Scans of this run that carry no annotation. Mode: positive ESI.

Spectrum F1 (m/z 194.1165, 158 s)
strong (>30%): 194.1176 135.0444
medium (5-30%): 188.9249 58.0657 170.9139
weak (<5%): 107.0493 136.0476

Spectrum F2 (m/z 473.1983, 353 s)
strong (>30%): 473.1985 172.9525 337.2061 319.1947 455.1874
medium (5-30%): 228.9786 154.9418 210.9682 190.9630 136.9312
weak (<5%): 399.1606 456.1932 149.9424 185.9711 59.0831

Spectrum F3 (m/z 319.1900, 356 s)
strong (>30%): 56.9653
medium (5-30%): 159.8076

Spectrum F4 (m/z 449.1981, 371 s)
strong (>30%): 449.1986 172.9527 228.9789 210.9684 154.9420
medium (5-30%): 190.9632 136.9316 393.1712 246.9895 431.1883
weak (<5%): 375.1622 313.2046 212.9839 192.9572

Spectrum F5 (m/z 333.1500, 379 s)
strong (>30%): 333.1514 331.1361 283.1147
medium (5-30%): 281.0999 329.1212 285.1297 90.9479 203.0524 229.0680 201.0372 55.9349 215.0533
weak (<5%): 227.0513 289.0881 72.9375 165.0004 279.0842 151.0212

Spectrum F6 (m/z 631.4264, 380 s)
strong (>30%): 335.1901 317.1794
medium (5-30%): 353.2021 336.1934
weak (<5%): 318.1835

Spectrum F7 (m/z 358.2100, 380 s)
strong (>30%): 335.1899 317.1785
medium (5-30%): 353.2011 336.1927
weak (<5%): 95.0856 56.9653 318.1862 330.0088 262.0685

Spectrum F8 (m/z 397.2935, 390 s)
strong (>30%): 397.2930
medium (5-30%): 379.3166
weak (<5%): 327.9474 115.9992 211.8135 53.0759 100.0828

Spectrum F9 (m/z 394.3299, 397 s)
strong (>30%): 394.3298
medium (5-30%): 290.3517 252.2846 132.0862 74.0460
weak (<5%): 78.0920

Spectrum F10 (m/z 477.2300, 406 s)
strong (>30%): 172.9532 477.2296 154.9424 228.9799 210.9687
medium (5-30%): 190.9632 85.0288 136.9313 130.8820

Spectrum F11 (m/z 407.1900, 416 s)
strong (>30%): 333.1518
medium (5-30%): 331.1361 334.1548 329.1205 407.1898
weak (<5%): 281.0996 241.0509 283.1156 90.9478 332.1506 278.0958 275.0733 227.0524

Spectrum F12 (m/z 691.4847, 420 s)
strong (>30%): 339.2212 321.2108 357.2316
medium (5-30%): 317.1801 340.2267 691.4808
weak (<5%): 335.1888 86.0968 508.7004 343.9456 487.3133 309.8835 74.9761

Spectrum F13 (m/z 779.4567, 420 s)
strong (>30%): 317.1793
medium (5-30%): 391.2173 335.1885 86.0967 318.1820
weak (<5%): 487.8724 521.3613 72.0811 229.8286 542.9686 116.0249 417.7313 411.4523 427.1928 60.9494

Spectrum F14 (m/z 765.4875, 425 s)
strong (>30%): 317.1797
medium (5-30%): 391.2194 311.1901 335.1890 318.1828
weak (<5%): 86.0964 297.1665 438.6832 72.0813 310.0642 88.8704 268.9556

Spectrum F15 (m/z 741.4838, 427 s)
strong (>30%): 311.1898 293.1791 367.2169
medium (5-30%): 413.2218 329.2013 312.1926
weak (<5%): 294.1823

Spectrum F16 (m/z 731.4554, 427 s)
strong (>30%): 311.1896 293.1788 367.2166
medium (5-30%): 184.0739 312.1929 403.1936 329.2008
weak (<5%): 329.1602

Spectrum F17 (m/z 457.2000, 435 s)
strong (>30%): 383.1681 165.0001
medium (5-30%): 90.9480 384.1732 72.9376 175.0212 149.0055 134.9896 183.9822 166.9796 165.9715 144.9947 225.0221 227.0533 178.9793 150.9846 213.0206 381.1527

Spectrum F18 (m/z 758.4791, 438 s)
strong (>30%): 331.1726
medium (5-30%): 404.2020 330.1645 332.1752 374.1919
weak (<5%): 252.0813 328.1500 348.1752 204.0083 216.0086 405.2031 251.0728 363.1633 344.1454 496.2518

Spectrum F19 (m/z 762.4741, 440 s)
strong (>30%): 335.1671
medium (5-30%): 334.1588 336.1703 337.2739 378.1859
weak (<5%): 333.1465 267.0681 184.0739 256.0760 238.0652 332.1392 353.1790 408.1950

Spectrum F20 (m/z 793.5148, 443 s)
strong (>30%): 319.1948 337.2055 393.2324
medium (5-30%): 338.2095 439.2399 320.1992
weak (<5%): 394.2343 355.2155

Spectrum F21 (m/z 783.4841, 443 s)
strong (>30%): 319.1947 337.2054 393.2330
medium (5-30%): 429.2082 331.1739 338.2097 320.1994 355.1721 394.2347
weak (<5%): 332.1761 354.1640 360.2200

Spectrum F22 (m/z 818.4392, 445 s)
strong (>30%): 325.2116
medium (5-30%): 62.9822 88.9976 428.1609 343.1968 184.0740
weak (<5%): 323.1967 326.2144 627.4749 207.8332 473.8351 306.0640

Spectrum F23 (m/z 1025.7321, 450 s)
strong (>30%): 317.1793
medium (5-30%): 319.1955 337.2063 335.1900 318.1835
weak (<5%): 295.2127 250.2871 280.1674

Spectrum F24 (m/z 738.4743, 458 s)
strong (>30%): 335.1673
medium (5-30%): 334.1609 313.2054 314.2090 331.2166 337.2765 295.1952 57.0703 184.0733
weak (<5%): 256.0758 477.4719 289.9247 341.0028 185.0791 313.2743

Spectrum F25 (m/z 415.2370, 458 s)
strong (>30%): 313.2051 331.2160
medium (5-30%): 295.1947 369.2311 415.2409 314.2097
weak (<5%): 149.0126 131.0017 332.2198 56.9653

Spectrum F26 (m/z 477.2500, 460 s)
strong (>30%): 164.9848 403.2153 329.1779
medium (5-30%): 347.1891 146.9743 221.0107 309.1509 313.2751 203.0004 404.2183 311.1649 385.2032 327.1623 116.9636 191.0007 330.1825 307.1367
weak (<5%): 172.9901

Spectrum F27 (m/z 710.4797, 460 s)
strong (>30%): 416.2239
medium (5-30%): 343.1944 216.0094 434.2349 204.0087 417.2258 398.2137 226.0666 472.2493 375.1856 238.0663 304.1483 240.0824 252.0795 380.2045 159.9824 69.0702 214.0294

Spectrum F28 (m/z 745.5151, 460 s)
strong (>30%): 313.2050 331.2162 415.2375
medium (5-30%): 295.1940 369.2324 387.2420 184.0741 314.2076
weak (<5%): 416.2419 149.0121 680.2265 707.7887 536.1411 272.7448 713.1830 269.0380 253.8476 331.7240

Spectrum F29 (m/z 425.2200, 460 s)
strong (>30%): 186.9475
medium (5-30%): 329.1779 90.9479 184.9514 151.9773 72.9375 55.9350 129.9715 347.1878 146.9745 133.9664 185.9982 113.9766 310.1602 168.9809 131.9873 242.0599 204.9581

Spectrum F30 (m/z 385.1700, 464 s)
strong (>30%): 189.0060 385.1682 174.9906
medium (5-30%): 170.9952 140.9848 169.0160 209.0114 185.0111 131.0003 211.0263 155.0002 205.0158 215.0209 203.0214 143.0004 329.1782 223.0265 186.9901

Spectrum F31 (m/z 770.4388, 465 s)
strong (>30%): 301.2117 404.1602 88.9976
medium (5-30%): 770.4357 422.1720 184.0745
weak (<5%): 405.1618 513.4306 119.1284 636.0106 86.8647

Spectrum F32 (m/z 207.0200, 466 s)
strong (>30%): 115.9643 133.9750
medium (5-30%): 184.0019 165.9910 165.1140
weak (<5%): 116.9720 113.9643 148.0878

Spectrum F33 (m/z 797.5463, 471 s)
strong (>30%): 339.2214 321.2100
medium (5-30%): 395.2484 441.2545 340.2261 357.2307
weak (<5%): 322.2144 396.2513 88.9974 184.0729

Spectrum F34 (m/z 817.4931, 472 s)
strong (>30%): 184.0741 379.2820
medium (5-30%): 380.2844 86.0966 797.5968 408.3722 339.2906 225.7768 243.8196

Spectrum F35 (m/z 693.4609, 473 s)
strong (>30%): 337.1673 189.0061
medium (5-30%): 225.0423 174.9904 203.0213 185.0110 239.0579 199.0267 335.1529 338.1708 170.9956 413.2225 167.0371 157.0165 181.0526 245.0326 253.0741
weak (<5%): 211.0272

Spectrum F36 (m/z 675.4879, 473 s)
strong (>30%): 337.2053 319.1949 339.2212 321.2103
medium (5-30%): 395.2491 320.1974 338.2097
weak (<5%): 340.2262 357.2339 217.8439 345.2786 572.8321 212.8126 545.4153 168.9467 520.3729 177.1269 150.8253

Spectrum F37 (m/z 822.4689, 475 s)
strong (>30%): 327.2275
medium (5-30%): 88.9976 430.1765 822.4698 328.2303 62.9822
weak (<5%): 448.1883 165.9310 431.1770

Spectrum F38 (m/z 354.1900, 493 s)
strong (>30%): 189.0060 174.9903 173.0110 177.0060 116.9722 331.1779 116.9846 158.9955 131.0004
medium (5-30%): 145.0160 203.0216 143.0005 170.9951 185.0110 181.0525 95.0161 199.0269 187.0267

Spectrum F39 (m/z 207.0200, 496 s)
strong (>30%): 115.9643 133.9748
medium (5-30%): 184.0018 165.9914 116.9724
weak (<5%): 165.1140 156.9913 166.0982 148.0874

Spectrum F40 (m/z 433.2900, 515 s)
strong (>30%): 433.2856 216.1405 231.1497
medium (5-30%): 375.2079 203.1186 377.2242 188.1077 258.1859 416.2605
weak (<5%): 288.0469 345.3794 121.9761 303.8721 50.0320

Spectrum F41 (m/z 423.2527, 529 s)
strong (>30%): 359.2104 189.0060 174.9903 173.0112 177.0058 341.1997 158.9956 116.9724
medium (5-30%): 203.0217 377.2223 195.0684 185.0108 145.0164 116.9848 187.0269 131.0005 181.0526 191.0220

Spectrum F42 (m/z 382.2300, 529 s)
strong (>30%): 189.0058 174.9900 173.0112 177.0061 145.0163 359.2105 116.9722 131.0006 185.0112 116.9848
medium (5-30%): 158.9956 203.0219 143.0008 199.0271 187.0272 170.9955 157.0163 167.0375

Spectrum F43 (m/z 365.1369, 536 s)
strong (>30%): 365.1378
medium (5-30%): 186.0766 126.0549 204.0866 138.0563
weak (<5%): 127.9030

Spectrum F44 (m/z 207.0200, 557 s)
strong (>30%): 115.9643 133.9749
medium (5-30%): 184.0018 165.9914 165.1138
weak (<5%): 116.9724 156.9910 166.0978 148.0872 113.9639 124.0873

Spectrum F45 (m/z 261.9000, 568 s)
strong (>30%): 155.0367

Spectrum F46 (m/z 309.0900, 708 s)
strong (>30%): 268.0620
medium (5-30%): 90.9768 227.0357 228.0197 229.0148 309.0889
weak (<5%): 210.0091 269.0653 138.9931 121.9664 186.9931 251.0359

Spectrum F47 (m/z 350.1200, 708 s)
strong (>30%): 268.0622 309.0882
medium (5-30%): 229.0153 227.0357
weak (<5%): 228.0204 90.9768 269.0657 310.8201 163.0273

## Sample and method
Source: Mus musculus
Acquired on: Q Exactive
Run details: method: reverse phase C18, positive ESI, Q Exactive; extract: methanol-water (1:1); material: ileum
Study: ABX 3D Mouse Plates 1-16
Repository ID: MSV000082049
